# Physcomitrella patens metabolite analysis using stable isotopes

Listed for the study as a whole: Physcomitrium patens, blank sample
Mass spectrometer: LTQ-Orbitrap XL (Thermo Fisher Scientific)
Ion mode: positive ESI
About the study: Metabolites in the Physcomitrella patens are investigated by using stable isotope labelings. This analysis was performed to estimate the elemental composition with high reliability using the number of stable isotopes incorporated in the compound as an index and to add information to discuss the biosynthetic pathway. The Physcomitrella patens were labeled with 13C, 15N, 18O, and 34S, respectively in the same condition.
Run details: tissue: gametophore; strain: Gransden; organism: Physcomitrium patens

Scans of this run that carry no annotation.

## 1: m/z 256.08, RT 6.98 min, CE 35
124.09 100

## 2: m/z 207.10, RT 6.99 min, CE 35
85.03 4
143.08 5
161.09 35
171.12 100
189.09 45

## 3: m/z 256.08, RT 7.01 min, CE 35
124.96 100

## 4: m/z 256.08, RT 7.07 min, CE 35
124.06 100

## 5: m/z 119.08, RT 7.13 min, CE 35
73.09 100

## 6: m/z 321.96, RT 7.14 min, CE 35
277.96 100

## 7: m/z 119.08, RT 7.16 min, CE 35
72.21 14
73.06 100
74.12 2

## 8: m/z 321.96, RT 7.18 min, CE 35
277.96 100

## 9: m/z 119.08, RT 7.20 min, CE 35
72.15 12
73.07 100
74.11 3

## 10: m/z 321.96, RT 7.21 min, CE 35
277.99 100

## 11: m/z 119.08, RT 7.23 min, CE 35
72.14 13
73.10 100
74.05 3

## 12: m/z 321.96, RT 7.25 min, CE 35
277.96 100

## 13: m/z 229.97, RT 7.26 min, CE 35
114.05 16
140.10 4
158.00 21
168.01 44
183.97 100
185.94 9
189.07 3
201.77 3
211.87 14

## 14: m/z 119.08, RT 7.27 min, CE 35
72.18 12
73.08 100
74.06 2

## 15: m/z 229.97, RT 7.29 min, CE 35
113.98 18
140.09 5
157.90 21
167.99 48
184.00 100
185.92 10
188.91 3
201.96 3
211.96 16

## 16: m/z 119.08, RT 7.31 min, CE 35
72.19 12
73.09 100
74.06 3

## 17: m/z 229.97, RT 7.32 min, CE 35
113.98 18
140.02 5
157.88 21
168.13 47
184.01 100
185.96 9
189.11 3
201.91 3
211.87 16

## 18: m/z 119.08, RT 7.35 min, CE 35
72.08 10
73.07 100
74.12 2

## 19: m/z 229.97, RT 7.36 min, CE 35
113.97 17
140.02 5
157.96 19
168.01 45
184.03 100
185.86 9
188.90 4
202.04 2
211.91 12

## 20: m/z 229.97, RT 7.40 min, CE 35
113.97 17
140.03 5
157.95 20
168.03 46
183.99 100
185.91 9
189.02 3
201.87 3
211.92 13

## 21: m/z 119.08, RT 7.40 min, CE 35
73.12 100

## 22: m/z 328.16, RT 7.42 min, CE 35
121.10 9
251.06 4
252.98 4
265.09 11
267.06 4
280.98 3
281.91 3
282.98 6
286.05 11
286.96 100
288.02 2
309.05 11
310.03 4
311.13 5

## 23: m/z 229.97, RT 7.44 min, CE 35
113.99 17
139.98 5
157.92 19
168.03 48
183.98 100
185.95 9
189.01 4
193.99 2
201.71 3
211.88 13

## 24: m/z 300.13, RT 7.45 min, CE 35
103.09 19
121.05 100
282.31 35
282.93 83

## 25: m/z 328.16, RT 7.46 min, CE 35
121.16 12
251.06 7
253.10 3
265.01 9
266.99 3
280.96 3
283.01 8
285.93 10
286.96 100
288.03 4
291.18 3
308.88 11
310.09 3
311.20 4

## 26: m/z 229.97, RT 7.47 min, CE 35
114.02 17
140.12 5
157.92 21
168.09 48
184.00 100
186.00 8
188.89 4
201.79 3
211.90 15

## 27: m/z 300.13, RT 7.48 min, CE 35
103.10 17
121.08 100
282.27 29
282.94 88

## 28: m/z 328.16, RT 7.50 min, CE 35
121.14 13
250.88 9
252.94 5
264.98 10
280.97 3
282.31 6
283.12 4
286.06 8
286.96 100
288.03 3
293.06 2
309.05 14
309.97 5
311.10 7

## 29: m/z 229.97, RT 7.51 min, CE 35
113.96 18
140.05 5
157.90 18
168.02 47
184.04 100
185.90 8
189.04 3
202.05 3
211.92 12

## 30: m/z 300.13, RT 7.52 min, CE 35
103.09 16
121.01 100
281.54 3
282.16 13
282.85 97

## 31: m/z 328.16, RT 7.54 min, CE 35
102.98 2
121.11 13
251.03 8
252.96 3
264.94 8
281.10 2
282.21 4
283.03 6
285.83 10
286.96 100
288.02 4
308.96 12
310.04 5
311.12 5

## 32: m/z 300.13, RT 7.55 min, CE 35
103.15 14
121.13 89
281.85 7
282.81 100

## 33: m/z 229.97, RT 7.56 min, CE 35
113.94 17
140.01 6
142.15 2
157.91 21
168.02 44
184.01 100
186.01 8
189.08 4
201.77 3
211.84 13

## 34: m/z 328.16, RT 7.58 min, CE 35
121.11 11
250.94 7
252.85 3
265.10 7
281.07 3
282.11 3
282.99 7
284.07 3
285.97 12
286.99 100
305.66 3
309.07 8
309.99 4
310.93 5

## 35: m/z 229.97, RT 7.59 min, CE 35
113.98 19
140.05 5
142.27 2
157.90 20
167.97 48
184.03 100
185.87 7
188.94 4
194.05 2
201.79 3
211.89 13

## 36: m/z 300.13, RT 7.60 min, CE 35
103.09 16
121.03 100
281.43 3
282.27 24
282.91 100

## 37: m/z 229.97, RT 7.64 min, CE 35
113.99 18
140.12 5
157.92 18
168.03 45
184.00 100
185.88 8
189.02 4
194.05 3
201.84 3
211.88 13

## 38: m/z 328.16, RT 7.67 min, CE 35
121.09 9
175.03 3
251.03 7
253.08 3
265.03 6
281.30 3
283.04 10
285.79 13
286.95 100
287.96 4
309.03 8
309.64 2
310.27 5
311.16 3

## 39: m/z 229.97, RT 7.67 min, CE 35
113.99 19
140.10 5
158.00 21
167.99 46
183.93 100
185.94 8
188.96 4
194.03 4
201.93 2
211.88 14

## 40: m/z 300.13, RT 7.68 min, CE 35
103.06 13
121.03 100
258.97 3
281.16 2
282.11 20
282.90 92

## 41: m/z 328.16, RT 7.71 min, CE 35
121.16 11
251.00 6
252.97 3
265.10 4
280.99 4
282.27 2
283.15 5
285.84 9
286.95 100
288.00 4
307.21 3
309.12 6
310.09 4
311.08 5

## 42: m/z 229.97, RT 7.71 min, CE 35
113.93 18
139.97 5
157.86 20
168.01 46
184.00 100
186.08 7
189.03 4
194.01 4
201.85 3
211.84 13

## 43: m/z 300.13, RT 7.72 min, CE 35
103.07 16
121.03 100
258.95 3
282.21 26
282.91 95

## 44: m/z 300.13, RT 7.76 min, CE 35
103.12 16
121.11 99
259.05 2
281.25 2
282.17 23
282.88 100

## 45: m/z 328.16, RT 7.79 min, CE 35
121.07 5
250.96 4
253.05 2
265.10 3
281.08 2
282.95 4
285.86 8
286.95 100
309.12 5
309.98 4
311.16 4

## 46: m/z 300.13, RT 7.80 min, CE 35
103.16 15
121.12 100
258.98 3
281.69 5
282.30 22
282.94 84

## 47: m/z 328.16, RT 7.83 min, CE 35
121.07 8
250.96 5
253.06 3
265.00 3
282.07 3
282.95 6
285.08 2
285.92 7
286.90 100
288.01 3
309.00 6
310.12 4
311.16 5

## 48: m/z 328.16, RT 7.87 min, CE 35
121.08 5
251.02 4
265.10 3
282.05 2
282.92 4
285.81 10
286.96 100
287.90 3
309.05 5
310.05 3
311.07 4

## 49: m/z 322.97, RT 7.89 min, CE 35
206.83 3
232.99 43
260.97 100
277.02 36
278.21 7
279.01 23
281.99 3
286.92 33
304.90 97

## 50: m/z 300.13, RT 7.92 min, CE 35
103.12 15
121.08 100
258.89 4
281.30 3
282.27 31
282.88 91

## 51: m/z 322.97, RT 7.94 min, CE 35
189.00 4
207.00 4
232.97 37
260.97 100
276.97 39
277.99 4
278.98 29
287.00 32
304.90 89

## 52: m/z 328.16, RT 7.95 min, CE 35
121.07 6
251.01 3
264.94 2
283.02 4
285.82 9
286.94 100
287.86 3
309.06 5
310.06 4
311.09 3

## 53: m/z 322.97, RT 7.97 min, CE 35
189.06 2
207.04 4
233.06 36
261.03 100
276.98 36
278.09 4
279.07 27
281.95 2
286.95 31
304.95 84

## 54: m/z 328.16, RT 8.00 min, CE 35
121.05 6
251.02 4
265.01 4
282.92 5
286.81 100
287.95 2
308.96 7
310.05 4
311.11 2

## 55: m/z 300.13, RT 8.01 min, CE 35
103.12 13
121.03 92
281.50 4
282.30 22
282.91 100

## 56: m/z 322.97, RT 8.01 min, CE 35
189.05 3
206.92 4
232.92 39
260.95 100
277.01 36
278.01 4
279.04 22
286.93 32
304.98 81

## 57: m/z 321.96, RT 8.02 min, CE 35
277.99 100

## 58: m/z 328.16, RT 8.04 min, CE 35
121.06 5
251.08 3
265.11 3
281.16 3
282.24 2
283.03 4
286.13 17
286.98 100
287.94 3
307.03 2
308.88 4
309.97 4
311.05 3

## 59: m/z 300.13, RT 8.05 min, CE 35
103.07 15
121.02 100
258.89 2
282.05 15
282.80 99
284.05 2

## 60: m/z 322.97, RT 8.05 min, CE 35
189.04 4
207.07 2
233.08 41
249.14 2
261.01 100
276.98 39
278.00 5
279.01 27
286.90 31
304.94 81

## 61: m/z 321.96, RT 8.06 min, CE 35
278.03 100
285.86 2

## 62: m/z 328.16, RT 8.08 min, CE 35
121.15 5
250.98 3
265.08 3
282.11 4
283.06 3
285.87 9
286.90 100
309.02 5
309.99 3
311.05 3

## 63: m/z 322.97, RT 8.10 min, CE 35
189.09 3
206.98 4
232.98 40
249.09 2
261.00 100
276.98 39
278.03 7
279.11 25
286.41 3
287.03 30
304.97 84

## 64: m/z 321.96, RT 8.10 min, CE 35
277.93 100

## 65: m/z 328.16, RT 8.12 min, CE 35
121.15 5
250.99 3
265.05 4
282.96 3
286.87 100
287.95 3
309.04 6
310.05 3
311.11 3

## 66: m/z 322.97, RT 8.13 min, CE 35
188.94 3
206.96 3
233.00 42
261.07 100
276.97 36
277.99 7
279.01 27
286.95 32
304.94 82

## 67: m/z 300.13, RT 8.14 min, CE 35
103.01 16
121.02 100
281.59 3
282.22 15
282.87 92

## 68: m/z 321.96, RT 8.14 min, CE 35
277.99 100

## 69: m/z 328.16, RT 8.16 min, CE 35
121.07 4
250.91 3
253.09 2
265.03 5
283.05 3
285.34 2
286.17 13
286.97 100
308.95 7
310.14 3
311.06 3

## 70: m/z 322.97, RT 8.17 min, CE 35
189.07 3
207.04 4
233.06 42
249.04 2
260.94 100
276.95 38
278.16 11
278.99 22
286.96 34
304.95 84

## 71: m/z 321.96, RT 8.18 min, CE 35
278.03 100

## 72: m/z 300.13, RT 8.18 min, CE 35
103.11 15
121.03 100
281.95 9
282.81 98
283.93 2

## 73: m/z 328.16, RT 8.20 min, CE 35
121.05 5
251.09 3
264.97 6
282.04 2
283.00 3
285.87 11
286.92 100
308.88 5
310.04 3

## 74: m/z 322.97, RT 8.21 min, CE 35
189.02 3
207.03 3
232.94 39
261.00 100
276.97 38
277.96 13
279.03 21
286.89 34
304.93 78

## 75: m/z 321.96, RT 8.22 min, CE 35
277.97 100

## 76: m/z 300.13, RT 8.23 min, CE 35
103.15 15
121.06 100
282.29 32
282.94 87

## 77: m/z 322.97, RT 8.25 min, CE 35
188.99 4
206.86 3
232.95 39
248.95 2
260.93 100
276.94 39
278.09 12
279.02 22
286.93 30
304.92 88

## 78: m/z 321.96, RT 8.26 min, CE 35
277.97 100

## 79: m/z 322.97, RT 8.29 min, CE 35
189.03 3
206.95 3
232.98 42
260.96 100
276.99 38
278.11 10
279.10 20
286.96 30
304.96 80

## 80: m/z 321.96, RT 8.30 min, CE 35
260.11 2
277.99 100

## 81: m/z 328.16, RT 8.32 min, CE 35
121.03 3
250.93 7
253.09 3
265.06 4
282.15 2
283.07 4
286.03 12
286.96 100
288.01 3
308.95 6
310.03 4
310.94 3

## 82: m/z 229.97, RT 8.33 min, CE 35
114.08 18
140.07 5
157.91 19
168.02 44
184.02 100
185.88 8
188.96 5
193.95 3
211.87 14

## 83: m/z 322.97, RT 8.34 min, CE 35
189.12 3
207.02 4
214.97 2
232.96 41
249.06 2
260.99 100
276.97 43
278.30 5
279.01 18
286.93 32
304.92 91

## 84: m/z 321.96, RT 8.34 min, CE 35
259.91 2
278.04 100
285.82 2
303.99 2

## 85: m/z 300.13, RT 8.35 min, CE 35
103.11 13
121.07 91
258.98 2
282.00 12
282.82 100
283.90 2
284.92 2

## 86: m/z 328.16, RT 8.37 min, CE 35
120.97 4
250.94 9
252.82 4
265.01 3
282.07 3
283.02 4
285.93 11
286.95 100
287.86 5
309.00 9
309.97 5
311.11 4
318.20 2

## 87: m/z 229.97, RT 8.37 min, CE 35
113.95 18
140.03 6
157.96 20
167.98 47
184.01 100
185.90 8
189.00 4
194.07 5
201.79 3
211.90 15

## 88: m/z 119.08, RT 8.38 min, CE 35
73.08 100
74.90 2

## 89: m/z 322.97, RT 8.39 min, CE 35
189.05 4
207.03 3
232.97 40
249.02 3
261.08 100
277.02 39
278.01 2
279.08 21
282.03 3
286.93 31
304.92 87

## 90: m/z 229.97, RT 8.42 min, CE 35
113.98 18
140.01 6
157.89 24
167.96 48
183.97 100
186.09 6
188.90 5
193.97 6
201.82 3
211.87 16

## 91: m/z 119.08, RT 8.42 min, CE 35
73.03 100
74.95 3
101.01 2
